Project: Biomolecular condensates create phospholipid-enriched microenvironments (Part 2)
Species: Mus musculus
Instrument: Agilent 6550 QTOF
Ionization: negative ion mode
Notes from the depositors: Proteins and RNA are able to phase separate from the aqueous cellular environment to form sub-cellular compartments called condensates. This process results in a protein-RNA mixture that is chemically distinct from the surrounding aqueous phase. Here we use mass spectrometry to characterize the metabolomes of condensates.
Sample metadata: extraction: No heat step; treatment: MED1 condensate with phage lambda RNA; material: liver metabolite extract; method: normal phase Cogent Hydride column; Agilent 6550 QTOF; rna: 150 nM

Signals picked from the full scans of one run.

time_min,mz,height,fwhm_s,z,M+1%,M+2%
2.96,320.989,1.9e4,14,-,-,-
2.96,660.041,1.5e4,10,-,-,-
2.96,523.010,1.4e4,11,-,-,-
2.96,485.006,1.4e4,6,-,-,-
2.96,381.009,1.3e4,9,-,-,-
2.96,238.093,1.3e4,6,-,-,-
2.96,355.005,1.3e4,7,-,-,-
2.97,549.014,1.3e4,9,-,-,-
2.97,311.169,1.3e4,7,-,-,-
2.97,429.009,1.3e4,7,-,-,-
2.99,278.005,1.8e4,13,-,-,-
2.99,352.011,1.3e4,9,-,-,-
3.01,361.019,1.7e4,19,-,-,-
3.01,453.003,1.3e4,11,-,-,-
3.02,125.001,2.4e4,26,-,-,-
3.02,357.098,2.3e4,11,-,-,-
3.04,185.009,3.4e4,20,-,-,-
3.06,186.046,3.1e4,14,-,-,-
3.06,44.997,2.1e4,15,-,-,-
3.07,287.993,3.3e4,19,-,-,-
3.07,387.028,3.1e4,8,-,-,-
3.07,115.944,2.8e4,17,-,-,-
3.07,119.035,2.0e4,18,-,-,-
3.07,325.181,1.4e4,12,-,-,-
3.09,331.018,1.9e4,17,-,-,-
3.09,212.981,1.7e4,16,-,-,-
3.10,269.983,2.9e4,16,-,-,-
3.10,468.997,2.4e4,47,-,-,-
3.10,127.001,2.3e4,41,-,-,-
3.10,503.092,1.9e4,9,-,-,-
3.12,196.905,2.7e4,33,-,-,-
3.14,260.023,2.8e4,21,-,-,-
3.14,262.993,2.6e4,42,-,-,-
3.14,192.912,1.9e4,16,-,-,-
3.14,317.008,1.6e4,19,-,-,-
3.15,605.156,4.2e4,109,-,-,-
3.15,185.008,3.5e4,25,-,-,-
3.17,473.027,3.3e4,40,-,-,-
3.21,255.000,1.8e4,10,-,-,-
3.22,149.046,3.9e4,17,-,-,-
3.24,199.038,2.8e4,11,-,-,-
3.25,223.026,2.9e4,11,-,-,-
3.25,622.133,2.2e4,98,-,-,-
3.27,301.005,4.1e4,20,-,-,-
3.27,619.288,1.9e4,9,-,-,-
3.34,369.007,2.5e4,118,-,-,-
3.34,269.088,1.8e4,10,-,-,-
3.35,333.036,3.9e4,52,-,-,-
3.37,158.083,2.0e4,11,-,-,-
3.44,293.892,4.5e4,35,-,-,-
3.47,294.890,3.8e4,34,-,-,-
3.49,193.036,2.8e4,14,-,-,-
3.49,80.965,2.1e4,7,-,-,-
3.50,311.902,3.0e4,30,-,-,-
3.52,312.901,2.5e4,21,-,-,-
3.55,337.078,4.0e4,14,-,-,-
3.60,158.106,2.7e4,40,-,-,-
3.60,272.043,2.7e4,9,-,-,-
3.60,146.042,2.4e4,35,-,-,-
3.65,343.082,3.7e4,13,-,-,-
3.65,255.233,3.6e4,36,-,-,-
3.67,460.115,2.5e4,14,-,-,-
3.67,266.947,2.1e4,8,-,-,-
3.67,307.078,2.1e4,15,-,-,-
3.68,151.014,3.6e4,9,-,-,-
3.68,347.004,3.0e4,200,-,-,-
3.75,190.036,4.4e4,162,-,-,-
3.75,283.264,3.2e4,37,-,-,-
3.82,533.102,4.4e4,14,-,-,-
3.83,105.019,3.1e4,8,-,-,-
3.93,283.022,2.5e4,8,-,-,-
3.95,324.130,3.0e4,10,-,-,-
3.95,151.013,2.8e4,8,-,-,-
3.98,36.965,3.0e4,26,-,-,-
4.01,283.030,2.6e4,25,-,-,-
4.05,193.036,3.2e4,17,-,-,-
4.05,103.004,2.9e4,22,-,-,-
4.05,310.902,2.6e4,11,-,-,-
4.07,239.023,4.1e4,67,-,-,-
4.07,194.995,3.0e4,4,-,-,-
4.08,154.949,3.6e4,102,-,-,-
4.08,547.169,2.6e4,7,-,-,-
4.10,118.981,4.7e4,33,-,-,-
4.10,87.009,4.7e4,37,-,-,-
4.10,85.029,3.1e4,20,-,-,-
4.10,131.035,2.8e4,18,-,-,-
4.11,376.976,3.1e4,19,-,-,-
4.13,239.078,4.5e4,39,-,-,-
4.13,299.994,4.0e4,56,-,-,-
4.13,165.040,2.9e4,9,-,-,-
4.15,463.188,4.0e4,64,-,-,-
4.15,235.572,3.5e4,34,-,-,-
4.15,300.992,2.8e4,24,-,-,-
4.15,361.007,2.5e4,24,-,-,-
4.16,262.972,3.4e4,42,-,-,-
4.26,331.032,2.6e4,8,-,-,-
4.35,118.991,4.4e4,109,-,-,-
4.38,226.996,2.7e4,47,-,-,-
4.46,244.989,2.6e4,46,-,-,-
4.51,294.984,3.0e4,57,-,-,-
4.53,282.085,4.6e4,25,-,-,-
4.53,383.101,4.2e4,25,-,-,-
4.59,587.343,2.3e4,5,-,-,-
4.61,289.275,4.4e4,5,-,-,-
4.69,134.895,3.0e4,42,-,-,-
4.71,192.991,2.8e4,60,-,-,-
4.73,114.934,3.3e4,46,-,-,-
4.78,220.989,3.5e4,146,-,-,-
4.84,255.233,4.3e4,88,-,-,-
4.84,252.997,2.5e4,40,-,-,-
4.86,283.264,3.7e4,61,-,-,-
4.89,622.132,2.6e4,14,-,-,-
4.91,605.156,4.5e4,53,-,-,-
4.91,195.906,3.5e4,43,-,-,-
4.91,294.890,2.4e4,10,-,-,-
4.92,293.892,3.2e4,25,-,-,-
4.97,165.020,2.6e4,79,-,-,-
5.02,88.004,2.6e4,34,-,-,-
5.04,143.083,3.0e4,49,-,-,-
5.06,241.011,3.0e4,51,-,-,-
5.06,181.072,2.4e4,8,-,-,-
5.16,616.105,3.6e4,22,-,-,-
5.24,168.015,3.7e4,13,-,-,-
5.24,611.081,2.3e4,6,-,-,-
5.26,860.194,4.0e4,10,-,-,-
5.34,158.106,4.5e4,69,-,-,-
5.36,187.073,4.4e4,172,-,-,-
5.42,123.545,3.4e4,44,-,-,-
5.50,333.038,4.0e4,117,-,-,-
5.52,448.113,2.8e4,9,-,-,-
5.60,194.994,2.8e4,26,-,-,-
5.62,573.128,2.8e4,8,-,-,-
5.72,622.133,2.7e4,65,-,-,-
6.15,194.992,2.7e4,10,-,-,-
6.43,458.120,4.6e4,8,-,-,-
6.55,305.044,3.9e4,10,-,-,-
6.55,289.492,3.7e4,9,-,-,-
6.64,874.095,4.5e4,7,-,-,-
6.64,499.050,4.4e4,9,-,-,-
6.66,749.080,3.7e4,7,-,-,-
6.96,333.039,2.7e4,16,-,-,-
7.04,191.020,3.7e4,92,-,-,-
7.04,100.934,2.6e4,7,-,-,-
7.09,195.051,3.8e4,10,-,-,-
7.27,333.039,2.7e4,5,-,-,-
7.31,138.972,4.1e4,11,-,-,-
7.32,224.024,4.6e4,9,-,-,-
7.37,289.661,2.7e4,10,-,-,-
7.44,329.039,3.3e4,50,-,-,-
7.47,622.132,3.0e4,40,-,-,-
7.64,389.051,3.4e4,22,-,-,-
7.65,172.958,2.7e4,7,-,-,-
7.77,324.094,3.2e4,8,-,-,-
7.94,191.020,2.8e4,15,-,-,-
8.09,565.128,3.9e4,5,-,-,-
8.22,149.010,3.7e4,5,-,-,-
8.22,684.051,2.8e4,7,-,-,-
8.25,282.021,3.2e4,22,-,-,-
8.25,607.129,2.4e4,8,-,-,-
8.32,173.009,3.5e4,6,-,-,-
8.37,393.012,3.7e4,65,-,-,-
8.37,145.540,3.0e4,39,-,-,-
8.40,389.015,3.1e4,53,-,-,-
8.41,650.057,2.8e4,8,-,-,-
8.48,289.288,4.3e4,6,-,-,-
8.48,144.994,4.2e4,11,-,-,-
8.50,144.994,4.3e4,136,-,-,-
8.50,229.012,3.1e4,4,-,-,-
8.50,282.066,2.9e4,8,-,-,-
8.52,130.052,2.4e4,4,-,-,-
8.53,331.556,4.4e4,18,-,-,-
8.55,190.036,4.6e4,5,-,-,-
8.55,127.077,2.8e4,4,-,-,-
8.58,148.044,3.6e4,5,-,-,-
8.58,162.983,3.6e4,127,-,-,-
8.60,784.149,2.4e4,7,-,-,-
8.60,194.990,2.4e4,20,-,-,-
8.61,268.049,4.3e4,7,-,-,-
8.61,89.025,3.3e4,6,-,-,-
8.61,235.993,3.2e4,7,-,-,-
8.61,71.014,2.7e4,4,-,-,-
8.61,249.977,2.0e4,8,-,-,-
8.63,314.972,3.5e4,5,-,-,-
8.63,560.078,2.5e4,10,-,-,-
8.66,253.039,2.8e4,4,-,-,-
8.68,1034.992,3.8e4,89,-,-,-
8.70,251.004,3.7e4,5,-,-,-
8.70,252.998,2.3e4,68,-,-,-
8.71,188.982,3.8e4,141,-,-,-
8.71,665.069,2.8e4,8,-,-,-
8.71,170.992,2.7e4,68,-,-,-
8.71,220.989,2.1e4,78,-,-,-
8.75,640.139,4.6e4,7,-,-,-
8.75,332.031,2.4e4,12,-,-,-
8.75,607.133,2.3e4,10,-,-,-
8.78,130.993,2.1e4,6,-,-,-
8.80,99.009,4.0e4,10,-,-,-
8.83,289.961,2.7e4,7,-,-,-
8.85,146.046,4.3e4,13,-,-,-
8.85,138.985,3.1e4,101,-,-,-
